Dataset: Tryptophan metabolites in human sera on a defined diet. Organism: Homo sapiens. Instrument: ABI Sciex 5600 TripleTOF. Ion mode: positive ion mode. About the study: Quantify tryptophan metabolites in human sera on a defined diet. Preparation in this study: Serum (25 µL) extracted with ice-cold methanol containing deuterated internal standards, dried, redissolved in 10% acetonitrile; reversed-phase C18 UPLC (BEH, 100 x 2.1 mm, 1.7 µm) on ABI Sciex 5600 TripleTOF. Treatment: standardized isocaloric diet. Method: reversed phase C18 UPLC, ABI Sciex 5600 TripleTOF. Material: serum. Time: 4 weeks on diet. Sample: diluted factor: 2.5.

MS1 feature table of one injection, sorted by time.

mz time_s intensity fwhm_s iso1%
271.297 1005 1.4e2 21 -
178.178 1005 1.3e2 44 -
158.978 1005 1.3e2 57 -
249.139 1005 1.1e2 18 -
153.106 1005 1.0e2 14 -
451.435 1007 1.4e2 18 -
371.361 1010 6.3e2 30 -
394.349 1010 5.0e2 37 -
359.344 1010 3.2e2 9 -
365.183 1010 1.7e2 48 -
257.162 1010 1.4e2 16 -
301.112 1010 1.3e2 34 -
388.302 1010 1.0e2 34 -
340.325 1012 6.9e2 9 -
306.312 1012 4.8e2 18 -
259.221 1012 4.2e2 14 -
471.403 1012 3.3e2 18 -
299.291 1012 2.9e2 16 -
209.141 1012 2.5e2 18 -
199.154 1017 1.0e3 7 -
165.144 1017 8.5e2 9 -
135.130 1017 8.3e2 9 -
181.141 1017 6.7e2 9 -
153.143 1017 6.6e2 11 -
207.196 1017 6.3e2 14 -
147.130 1017 4.7e2 14 -
225.210 1017 2.0e2 32 -
325.308 1017 1.9e2 18 -
136.075 1019 2.6e2 18 -
277.249 1019 1.9e2 16 -
220.205 1019 1.7e2 21 -
213.134 1019 1.6e2 23 -
220.136 1019 1.5e2 37 -
384.343 1019 1.3e2 21 -
80.055 1021 6.5e2 30 -
53.016 1021 5.6e2 18 -
358.185 1021 3.7e2 11 -
69.049 1021 2.8e2 16 -
69.998 1021 2.8e2 39 -
313.181 1021 2.8e2 25 -
